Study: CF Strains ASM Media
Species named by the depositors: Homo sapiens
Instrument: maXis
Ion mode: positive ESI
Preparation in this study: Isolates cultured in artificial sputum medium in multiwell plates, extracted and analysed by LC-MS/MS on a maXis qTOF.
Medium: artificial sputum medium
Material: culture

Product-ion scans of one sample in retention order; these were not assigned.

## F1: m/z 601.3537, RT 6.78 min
<peaks>
111.008   18
129.104   14
187.060   30
275.149   13
327.343   24
330.197   16
349.322   15
357.186   26
359.282   16
376.940   14
533.248   14
536.959   14
548.280   14
601.356   100
</peaks>

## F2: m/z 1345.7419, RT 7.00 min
<peaks>
353.346   6
392.949   6
413.222   6
433.247   7
471.834   6
526.230   7
661.672   6
673.378   17
673.500   6
674.395   8
695.360   100
696.354   17
697.365   11
697.508   8
</peaks>

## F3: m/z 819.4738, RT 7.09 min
<peaks>
146.030   8
184.073   38
185.072   8
186.079   11
189.080   9
215.128   9
321.149   14
399.263   11
421.230   100
422.234   12
622.205   9
686.896   9
789.769   9
817.700   9
</peaks>

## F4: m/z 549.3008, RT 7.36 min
<peaks>
89.055   12
104.992   12
116.990   11
189.069   11
215.100   12
233.108   23
245.880   12
273.148   13
315.133   13
343.270   12
379.169   100
379.247   16
380.171   45
406.341   14
</peaks>

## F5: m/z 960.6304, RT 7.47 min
<peaks>
226.903   4
300.166   4
359.280   4
420.095   4
455.298   100
456.302   38
456.379   6
457.302   7
458.340   5
489.664   4
527.317   35
528.317   8
529.582   4
559.263   4
</peaks>

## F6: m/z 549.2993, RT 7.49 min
<peaks>
104.989   24
113.057   10
149.021   13
177.130   10
202.103   10
209.115   11
215.096   10
233.113   13
314.727   10
379.170   100
380.173   55
381.184   9
546.331   10
549.298   20
</peaks>

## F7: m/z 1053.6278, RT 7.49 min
<peaks>
379.172   21
380.173   5
380.243   5
443.803   6
503.783   5
527.320   7
543.304   7
545.295   8
545.347   8
548.960   5
549.300   100
550.299   17
1048.605   6
1053.617   5
</peaks>

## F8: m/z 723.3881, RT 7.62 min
<peaks>
133.084   13
176.065   13
213.077   12
303.201   14
318.143   17
379.162   21
437.186   15
525.228   100
526.223   20
527.239   17
553.269   30
555.261   15
670.063   18
723.392   43
</peaks>

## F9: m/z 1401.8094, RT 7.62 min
<peaks>
293.117   8
599.264   8
623.113   8
701.414   18
702.433   9
718.561   7
719.359   8
723.387   100
723.482   11
724.388   38
725.393   12
737.406   9
1400.024   9
1401.792   12
</peaks>

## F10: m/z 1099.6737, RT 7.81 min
<peaks>
171.135   3
553.333   12
554.338   5
569.329   100
570.333   36
571.334   6
</peaks>

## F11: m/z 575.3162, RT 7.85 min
<peaks>
104.992   8
195.077   7
233.110   15
277.107   8
279.193   7
283.260   8
292.341   9
310.303   8
321.234   7
379.170   100
380.172   33
405.197   10
406.180   10
575.309   14
</peaks>

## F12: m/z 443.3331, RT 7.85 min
<peaks>
85.062   10
102.092   16
109.091   10
120.050   10
121.065   8
159.074   17
169.127   10
184.991   10
189.017   10
253.181   28
254.181   10
284.724   10
331.231   10
443.335   100
</peaks>

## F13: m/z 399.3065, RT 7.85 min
<peaks>
95.080   10
97.063   12
123.082   15
140.067   10
162.949   10
173.131   10
179.048   11
202.179   12
251.929   10
252.260   10
283.293   11
324.250   10
397.295   12
399.309   100
</peaks>

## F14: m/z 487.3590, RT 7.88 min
<peaks>
123.110   14
142.088   15
153.158   12
184.110   13
185.093   11
203.096   10
219.211   12
233.142   13
300.827   10
367.124   10
367.231   16
375.929   11
437.785   11
487.358   100
</peaks>

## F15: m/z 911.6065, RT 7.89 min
<peaks>
208.000   5
247.074   7
250.266   6
381.256   8
395.990   8
547.187   6
553.332   100
554.338   26
554.438   6
555.339   14
575.326   5
577.313   5
763.258   6
794.569   5
</peaks>

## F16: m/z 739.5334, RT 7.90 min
<peaks>
167.034   9
177.006   9
184.072   10
185.069   9
211.126   15
251.043   9
257.101   11
322.901   9
380.316   9
381.260   100
381.329   9
382.260   52
383.262   20
422.666   10
</peaks>

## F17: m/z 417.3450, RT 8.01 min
<peaks>
96.088   14
124.992   10
173.968   11
175.096   13
183.949   9
184.076   20
232.965   10
289.007   18
293.011   10
299.003   10
302.011   12
307.021   17
320.996   28
417.345   100
</peaks>

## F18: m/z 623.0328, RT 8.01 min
<peaks>
268.986   18
314.950   19
331.951   25
393.971   30
411.974   24
415.973   17
455.988   19
477.992   85
540.005   100
541.004   29
542.012   17
558.013   88
591.302   30
623.034   85
</peaks>

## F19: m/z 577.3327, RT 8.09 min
<peaks>
95.088   6
104.990   12
117.091   7
233.111   17
235.115   6
243.129   9
261.141   7
272.028   6
379.170   100
380.172   19
407.201   47
408.208   10
409.209   7
577.335   12
</peaks>

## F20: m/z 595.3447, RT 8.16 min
<peaks>
123.110   27
153.124   26
181.168   15
199.171   15
211.058   35
211.128   44
219.137   15
273.082   14
399.197   70
399.247   15
400.200   21
407.276   35
497.423   15
595.346   100
</peaks>

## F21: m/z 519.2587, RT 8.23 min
<peaks>
84.937   13
98.984   10
171.079   9
177.093   12
198.084   10
240.008   11
242.280   11
252.047   9
260.157   10
351.212   9
363.173   15
384.316   10
420.250   10
519.261   100
</peaks>

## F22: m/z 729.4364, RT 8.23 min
<peaks>
87.044   7
171.139   8
184.073   64
315.103   28
437.322   20
438.323   12
481.293   8
521.284   7
531.281   10
583.387   12
584.381   9
591.544   34
592.538   10
729.441   100
</peaks>

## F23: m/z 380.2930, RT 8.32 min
<peaks>
95.072   15
145.047   15
159.065   34
161.139   13
172.076   38
173.079   33
184.070   35
186.090   23
228.132   17
268.171   14
282.197   18
325.232   14
351.298   15
380.296   100
</peaks>

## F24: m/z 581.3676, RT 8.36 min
<peaks>
125.103   16
158.120   15
211.062   15
211.128   42
225.155   15
259.126   15
265.182   28
283.280   14
358.200   14
435.306   51
436.306   25
519.258   19
579.455   15
581.368   100
</peaks>

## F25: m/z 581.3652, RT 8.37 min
<peaks>
101.058   13
157.125   13
211.131   23
251.092   12
265.184   16
304.296   13
330.158   12
357.191   19
383.207   17
387.178   13
395.266   13
435.308   14
436.317   19
581.367   100
</peaks>

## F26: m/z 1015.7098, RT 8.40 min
<peaks>
277.128   13
357.138   15
450.850   15
493.803   14
535.242   13
685.436   100
686.436   85
686.684   13
687.170   13
687.447   17
688.390   14
703.443   13
919.856   14
972.238   14
</peaks>

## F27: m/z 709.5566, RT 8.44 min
<peaks>
275.109   3
351.251   4
353.265   80
353.933   4
354.270   24
355.274   5
379.282   100
380.283   23
381.286   5
</peaks>

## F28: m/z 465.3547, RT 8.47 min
<peaks>
102.091   33
133.080   13
199.056   14
221.927   19
295.839   14
311.294   49
328.330   17
353.231   16
368.356   100
368.395   18
369.272   13
403.285   13
447.820   12
465.356   79
</peaks>

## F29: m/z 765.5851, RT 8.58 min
<peaks>
164.007   3
184.072   11
185.075   7
211.130   4
379.282   4
409.293   100
410.295   40
411.298   6
412.733   3
</peaks>

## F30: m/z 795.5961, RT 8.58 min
<peaks>
124.997   6
211.128   10
241.038   7
358.247   6
409.295   100
409.355   8
410.298   30
411.294   18
437.195   10
437.923   6
440.289   7
617.507   6
739.492   7
793.489   8
</peaks>
